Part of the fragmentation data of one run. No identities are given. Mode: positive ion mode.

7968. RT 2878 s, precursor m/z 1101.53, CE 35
strong (>30%): 616.45 646.57 674.07 851.68 942.31 955.76

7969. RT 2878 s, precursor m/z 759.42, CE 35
strong (>30%): 306.13 740.37 741.56
medium (5-30%): 270.38 296.73 308.18 337.33 613.28 638.30 697.58 726.26

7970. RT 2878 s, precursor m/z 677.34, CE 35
strong (>30%): 646.34
medium (5-30%): 215.92 316.13 658.70

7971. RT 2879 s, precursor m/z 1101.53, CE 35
strong (>30%): 796.96 861.55 941.07 1026.54 1027.19 1059.77 1082.08
medium (5-30%): 675.25 848.42 956.38 1084.27

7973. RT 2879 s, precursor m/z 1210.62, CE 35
strong (>30%): 468.22
medium (5-30%): 450.29 466.17 614.35 1048.45 1064.52 1192.54
weak (<5%): 596.20 756.39 758.30 776.27 902.49 922.37 1046.40

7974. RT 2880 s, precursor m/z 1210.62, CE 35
strong (>30%): 468.22
medium (5-30%): 450.19 466.17 469.23 614.23 1064.45 1065.54 1192.43
weak (<5%): 596.27 756.41 922.37 1046.48 1048.56 1193.60

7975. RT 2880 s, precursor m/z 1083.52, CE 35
strong (>30%): 471.13 742.03 744.24 805.65 888.70 921.22 1039.25
medium (5-30%): 597.19 671.40 716.35 757.69 991.28 1066.18

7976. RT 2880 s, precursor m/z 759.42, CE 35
strong (>30%): 466.96 561.65 580.41 597.14 614.64
medium (5-30%): 330.19 425.73 450.43 452.12 468.64 578.41 598.35 723.90 742.34

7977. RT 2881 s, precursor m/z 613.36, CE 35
strong (>30%): 269.05 271.07 279.42 287.28 306.06 311.61 371.12 385.06 392.06 432.98 460.18 569.23 576.98 596.42

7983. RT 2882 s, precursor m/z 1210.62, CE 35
strong (>30%): 468.22
medium (5-30%): 450.17 466.23 614.31 1048.49 1064.40 1192.57
weak (<5%): 596.32 758.34 902.44 918.42 922.24 1046.47

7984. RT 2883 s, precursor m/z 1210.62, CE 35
strong (>30%): 468.22
medium (5-30%): 450.16 466.20 469.32 614.34 1048.59 1064.41 1065.55
weak (<5%): 451.34 596.16 615.31 922.44 1192.46 1193.63

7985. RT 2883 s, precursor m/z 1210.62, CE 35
strong (>30%): 468.27 469.30
medium (5-30%): 450.21 451.20 466.28 614.34 615.23 1049.53 1065.43 1066.45 1193.51
weak (<5%): 467.32 470.32 1064.68

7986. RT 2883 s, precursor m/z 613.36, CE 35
strong (>30%): 468.30 596.30
medium (5-30%): 270.93 272.03 306.22 318.24 397.50 415.35 432.51 451.02 466.85 560.27 578.36 595.27

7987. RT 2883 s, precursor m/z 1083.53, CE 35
strong (>30%): 469.43 470.40 1065.48
medium (5-30%): 436.23 450.00 468.42 580.46 655.46 690.26 700.32 762.44 774.56 921.02 1015.62

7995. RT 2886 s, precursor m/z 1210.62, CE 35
strong (>30%): 468.20
medium (5-30%): 450.22 466.31 614.33 1064.43 1192.61
weak (<5%): 596.32 756.45 776.40 902.40 904.35 922.35 1046.44 1048.42

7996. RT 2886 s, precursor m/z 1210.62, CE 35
strong (>30%): 468.22
medium (5-30%): 450.26 466.24 469.21 614.26 1048.56 1064.45 1065.49 1192.41
weak (<5%): 596.40 756.41 902.50 922.40 1193.64

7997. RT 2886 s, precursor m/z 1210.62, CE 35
strong (>30%): 468.20 469.27 1065.40
medium (5-30%): 450.29 451.25 466.29 470.32 614.22 615.37 1049.55 1066.54 1193.49
weak (<5%): 597.43 923.45

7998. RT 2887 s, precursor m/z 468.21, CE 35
strong (>30%): 450.24
medium (5-30%): 143.95 270.08 306.13 414.28 432.29
weak (<5%): 246.09 288.21

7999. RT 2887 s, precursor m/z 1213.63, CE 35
strong (>30%): 468.18 469.23 470.25 1066.51
medium (5-30%): 450.23 451.28 466.18 614.24 615.28 616.36 1050.57 1065.70 1067.49 1194.53

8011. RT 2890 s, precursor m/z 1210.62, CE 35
strong (>30%): 468.16 469.19
medium (5-30%): 450.23 451.22 466.22 470.23 614.35 615.32 1049.54 1065.49 1066.63 1193.49
weak (<5%): 596.26 923.45

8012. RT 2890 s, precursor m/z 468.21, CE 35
strong (>30%): 450.23
medium (5-30%): 270.11 288.17 306.12 414.30 432.20
weak (<5%): 144.02

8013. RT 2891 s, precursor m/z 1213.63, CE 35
strong (>30%): 468.24 469.23 470.22
medium (5-30%): 450.26 451.25 466.22 467.22 614.26 615.34 616.26 1050.59 1065.90 1066.57 1194.45

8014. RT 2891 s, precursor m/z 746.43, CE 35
strong (>30%): 345.23 347.39 406.31
medium (5-30%): 214.84 225.17 227.10 255.18 277.18 283.12 301.20 327.23
weak (<5%): 237.32 265.34 471.33

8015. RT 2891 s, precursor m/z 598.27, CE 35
strong (>30%): 271.90 275.09 307.41 416.38 432.40 513.40 537.56 539.58 562.08 567.06 580.11 580.73
medium (5-30%): 227.19 452.53

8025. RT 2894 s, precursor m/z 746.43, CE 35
strong (>30%): 345.26 347.33 406.34
medium (5-30%): 255.23 265.16 277.16 283.21 327.27
weak (<5%): 213.15 223.25 227.15 239.08 259.21 669.47

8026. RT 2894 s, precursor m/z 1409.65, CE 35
strong (>30%): 543.32 759.70 872.27 979.21 1176.98 1207.41 1225.70
medium (5-30%): 939.58 1132.97

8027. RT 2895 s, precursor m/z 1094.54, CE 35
strong (>30%): 630.26 932.38
medium (5-30%): 468.28 594.34 612.23 770.42 774.31 792.36
weak (<5%): 414.23 450.30 628.29 914.39 1076.41

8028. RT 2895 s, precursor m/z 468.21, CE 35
strong (>30%): 450.26
medium (5-30%): 270.19 306.18 414.28 432.19
weak (<5%): 143.94 246.06 288.22

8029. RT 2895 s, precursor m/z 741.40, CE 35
strong (>30%): 269.17 287.08 415.28 433.44 577.51 595.39 723.13
medium (5-30%): 213.11 285.34 379.29 397.28 470.33 687.48 714.90

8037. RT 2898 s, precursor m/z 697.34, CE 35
strong (>30%): 269.29 535.35
medium (5-30%): 251.14 257.31 267.17 271.28 287.22 431.37 491.33 499.36 517.29 636.02 679.26 680.54

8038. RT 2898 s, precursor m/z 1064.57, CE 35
strong (>30%): 306.11 902.49 918.52
medium (5-30%): 304.18 434.24 452.41 468.22 576.50 594.41 612.29 740.52 756.47 776.35 1046.54

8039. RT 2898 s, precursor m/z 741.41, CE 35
strong (>30%): 269.34 287.16 397.15 425.70 433.26 468.11 723.38
medium (5-30%): 323.16 577.58 579.68 595.32 630.41 661.46 718.43

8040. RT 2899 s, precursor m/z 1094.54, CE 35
strong (>30%): 630.30 932.35
medium (5-30%): 450.25 468.23 594.28 612.29 628.36 770.37 774.29 792.29
weak (<5%): 414.22 914.42 1076.49

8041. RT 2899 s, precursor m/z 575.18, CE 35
strong (>30%): 395.00 412.57 538.36 556.32 557.27
medium (5-30%): 327.36 358.93 413.37 429.26 454.15 494.17 499.37 539.31 566.58

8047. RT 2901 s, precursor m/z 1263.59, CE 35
strong (>30%): 694.24

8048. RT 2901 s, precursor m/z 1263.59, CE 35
strong (>30%): 818.42 1222.79
medium (5-30%): 1246.63

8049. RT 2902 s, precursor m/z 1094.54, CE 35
strong (>30%): 630.34 932.39
medium (5-30%): 450.30 468.21 594.28 612.24 770.43 774.33 792.29 931.77
weak (<5%): 414.32 628.29 914.41 1076.40

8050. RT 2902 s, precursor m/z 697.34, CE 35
strong (>30%): 234.25 269.24 287.19 535.17 646.05
medium (5-30%): 227.14 271.42 277.25 293.47 341.18 369.88 431.25 486.23 517.22

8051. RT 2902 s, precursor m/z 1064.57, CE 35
strong (>30%): 306.21 594.46 902.45 918.53
medium (5-30%): 450.38 452.27 468.30 576.34 630.33 740.44 756.37 758.30 776.40 1046.55

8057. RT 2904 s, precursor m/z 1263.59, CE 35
strong (>30%): 1203.86

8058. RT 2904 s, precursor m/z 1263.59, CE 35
strong (>30%): 363.01 1008.89 1234.35

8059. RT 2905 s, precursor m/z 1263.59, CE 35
strong (>30%): 1100.06 1137.79 1161.49 1221.28 1247.27
medium (5-30%): 1119.69

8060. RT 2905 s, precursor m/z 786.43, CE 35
strong (>30%): 468.22
medium (5-30%): 450.21 466.35 768.50
weak (<5%): 306.19

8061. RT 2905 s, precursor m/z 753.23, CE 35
strong (>30%): 252.11 432.25 450.33 736.34
medium (5-30%): 288.08 307.20 410.50 451.08 486.53 572.73 587.28 588.43 644.63 734.45

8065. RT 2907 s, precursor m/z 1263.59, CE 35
strong (>30%): 636.19 981.94 986.95

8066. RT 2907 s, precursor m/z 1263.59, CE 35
strong (>30%): 459.40 866.75 1004.81 1021.09 1246.55
medium (5-30%): 1131.76

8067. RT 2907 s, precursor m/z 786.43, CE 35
strong (>30%): 468.25
medium (5-30%): 450.25 466.25 768.29
weak (<5%): 306.12 432.35

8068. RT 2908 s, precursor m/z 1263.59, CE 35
strong (>30%): 1221.88 1235.92
medium (5-30%): 784.17 1004.28 1103.34 1166.61 1246.65

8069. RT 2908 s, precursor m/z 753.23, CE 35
strong (>30%): 432.37 450.31
medium (5-30%): 251.86 288.05 342.44 414.01 434.26 499.71 571.87 590.42 591.68 708.08 717.74 720.48

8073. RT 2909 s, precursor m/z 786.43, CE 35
strong (>30%): 468.25
medium (5-30%): 450.27 466.29 768.40
weak (<5%): 306.21

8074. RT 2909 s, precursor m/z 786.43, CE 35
strong (>30%): 468.27
medium (5-30%): 450.24 466.21 469.27 768.34
weak (<5%): 306.17 451.28

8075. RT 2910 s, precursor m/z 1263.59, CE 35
strong (>30%): 810.86 836.33 1099.10
medium (5-30%): 658.40 995.63

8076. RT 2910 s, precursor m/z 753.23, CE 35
strong (>30%): 450.32
medium (5-30%): 288.50 376.44 432.22 505.08 521.27 535.12 590.48 621.18 674.86 679.60 708.35 716.33 734.55

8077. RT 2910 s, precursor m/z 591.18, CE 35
strong (>30%): 288.22 504.57 546.54
medium (5-30%): 213.32 227.21 231.04 265.19 283.23 297.26 317.15 323.33 444.41 533.37 573.08

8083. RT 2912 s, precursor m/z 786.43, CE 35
strong (>30%): 468.25
medium (5-30%): 450.27 466.24 469.24 768.37
weak (<5%): 306.16 451.31 769.41

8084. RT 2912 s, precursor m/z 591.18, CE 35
strong (>30%): 288.10 309.59 559.00
medium (5-30%): 199.41 279.12 312.29 326.55 377.30 411.51 418.17 428.35 437.03 505.66 546.65

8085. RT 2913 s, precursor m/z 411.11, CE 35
strong (>30%): 392.89
medium (5-30%): 141.00 153.01 175.04 185.03 212.87 248.92 271.20 313.10 364.44 365.24 374.92 381.51 393.61

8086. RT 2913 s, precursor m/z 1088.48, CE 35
strong (>30%): 746.88 864.51

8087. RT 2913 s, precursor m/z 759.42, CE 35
strong (>30%): 418.48 433.39 701.07 715.27
medium (5-30%): 235.01 479.48 498.97 501.38 520.46 529.25 534.56 597.23 613.16 699.21

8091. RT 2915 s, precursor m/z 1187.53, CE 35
strong (>30%): 815.47

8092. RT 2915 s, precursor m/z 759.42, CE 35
strong (>30%): 277.36 317.35 348.39 366.23 418.59 419.46 533.18 611.40 700.90 715.26 731.42 741.04 759.63
medium (5-30%): 445.06

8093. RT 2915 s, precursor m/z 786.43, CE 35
strong (>30%): 468.21
medium (5-30%): 450.21 466.24 469.27 768.39
weak (<5%): 306.22 451.26 769.37

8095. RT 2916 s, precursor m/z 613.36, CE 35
strong (>30%): 188.76 296.30 306.34 310.51 335.55 396.93 407.16 415.21 433.23 448.13 451.18 569.23 581.42 596.43

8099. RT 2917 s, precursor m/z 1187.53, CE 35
strong (>30%): 905.75 1143.53

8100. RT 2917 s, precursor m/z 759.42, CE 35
strong (>30%): 311.34 433.46 475.32 511.48 597.41 625.75 715.21 730.44
medium (5-30%): 259.37 331.12 415.48 467.22 612.96 716.25

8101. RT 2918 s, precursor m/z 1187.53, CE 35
strong (>30%): 906.71 1144.65

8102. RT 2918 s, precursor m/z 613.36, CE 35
strong (>30%): 287.00 406.98 433.24 449.00 451.30 467.02 553.13 569.28 595.12
medium (5-30%): 269.14 305.11 413.94 415.29 431.35

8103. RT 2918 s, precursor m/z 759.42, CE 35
strong (>30%): 233.19 270.97 315.09 385.24 433.15 433.98 452.27 467.62 542.29 684.89 716.28 759.70
medium (5-30%): 416.69 682.17

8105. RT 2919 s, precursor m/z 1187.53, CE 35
strong (>30%): 756.39 906.93 1105.20

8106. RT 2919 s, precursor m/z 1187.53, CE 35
strong (>30%): 914.37 1114.77 1187.48
medium (5-30%): 468.49 596.22 760.44 793.45 959.35

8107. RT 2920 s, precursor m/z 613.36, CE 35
strong (>30%): 213.08 269.30 287.22 305.24 407.14 415.39 431.57 433.23 449.05 451.26 467.04 569.20 577.20 595.39

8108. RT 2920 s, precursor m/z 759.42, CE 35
strong (>30%): 259.22 270.11 288.25 433.42 468.04 580.38 596.22 612.28 614.07 617.37 742.15
medium (5-30%): 424.96 434.21 574.31

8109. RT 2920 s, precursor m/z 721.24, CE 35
strong (>30%): 213.51 273.34 292.86 358.60 377.08 575.22 685.18
medium (5-30%): 395.08

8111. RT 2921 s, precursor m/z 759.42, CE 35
strong (>30%): 244.17 253.17 287.30 305.13 415.76 433.38 434.38 451.34 452.11 467.13 468.26 597.13 614.37 742.27

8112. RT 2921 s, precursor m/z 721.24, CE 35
strong (>30%): 319.18 523.29 540.96 580.43 615.59
medium (5-30%): 491.21

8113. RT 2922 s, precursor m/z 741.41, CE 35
strong (>30%): 269.24 287.30 299.39 369.33 379.18 387.49 415.30 433.27 449.17 475.31 524.95 533.26 595.41 723.43

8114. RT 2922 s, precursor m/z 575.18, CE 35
strong (>30%): 175.07 215.15 394.77 515.24 520.69 556.64
medium (5-30%): 306.59 376.83 393.25 411.32 414.31 480.54 530.71 557.54

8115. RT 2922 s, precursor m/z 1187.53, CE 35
strong (>30%): 765.51 893.03 1027.65
medium (5-30%): 505.58 596.55 686.79 688.35 869.58 955.68 1056.69 1100.72 1101.60

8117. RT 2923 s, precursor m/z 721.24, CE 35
strong (>30%): 397.46 431.36 540.98 574.46 624.61 630.94 704.39 721.57
medium (5-30%): 222.93 292.75 412.07

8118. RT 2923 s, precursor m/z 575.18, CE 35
strong (>30%): 237.05 315.22 395.04 556.37
medium (5-30%): 213.96 254.89 293.02 322.22 359.35 371.37 376.84 424.47 455.14 547.15

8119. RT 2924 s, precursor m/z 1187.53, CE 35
strong (>30%): 553.31 596.52 598.67 896.68 963.96
medium (5-30%): 497.06 803.33

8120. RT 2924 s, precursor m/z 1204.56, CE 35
strong (>30%): 676.80 1022.46 1059.13 1072.32 1147.30

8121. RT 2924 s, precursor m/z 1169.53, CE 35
strong (>30%): 435.15 555.06 577.55 695.14 785.27 826.49 1023.51 1125.37 1150.58
medium (5-30%): 707.29 717.18 783.74 787.44 1124.44

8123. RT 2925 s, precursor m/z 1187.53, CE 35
strong (>30%): 633.18 765.38 1039.38
medium (5-30%): 555.29 912.20

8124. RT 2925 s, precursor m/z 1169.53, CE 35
strong (>30%): 1125.38
medium (5-30%): 499.34 703.45 963.20 1004.09 1007.33 1036.10 1066.60
weak (<5%): 740.38 801.66

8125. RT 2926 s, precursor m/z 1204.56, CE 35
strong (>30%): 681.23 697.66 774.58 775.50 878.61 1007.31 1057.64 1159.69 1181.24 1204.85
medium (5-30%): 522.35 771.45 922.92 1058.56

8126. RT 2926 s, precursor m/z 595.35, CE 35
strong (>30%): 269.11 287.29 397.39 423.35
medium (5-30%): 215.16 227.11 323.33 349.09 413.47 415.28 429.31 433.31 463.36 511.30

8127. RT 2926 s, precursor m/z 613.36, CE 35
strong (>30%): 287.21 306.34 450.41 468.33 596.36
medium (5-30%): 288.21 307.36 366.33 380.30 398.16 408.35 416.30 432.26 541.20

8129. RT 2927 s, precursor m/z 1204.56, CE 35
strong (>30%): 541.33 797.30 806.56 956.26
medium (5-30%): 471.01 647.69 1093.49 1185.80

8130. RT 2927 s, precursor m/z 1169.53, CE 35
strong (>30%): 743.33 1006.31 1151.46
medium (5-30%): 525.27 651.26 740.45 867.45 988.44 1023.47

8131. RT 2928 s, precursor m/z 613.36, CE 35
strong (>30%): 306.21 407.31 408.13 432.31 450.36 452.22 468.26 596.38
medium (5-30%): 269.36 288.24 366.30 433.92 540.84 570.50

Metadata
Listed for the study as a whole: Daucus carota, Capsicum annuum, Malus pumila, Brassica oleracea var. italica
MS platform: LTQ-FT (Thermo Fisher Scientific)
This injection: isolate: KDRI2022_SE62_KP008; organism: Capsicum annuum; tissue: fruit
Title: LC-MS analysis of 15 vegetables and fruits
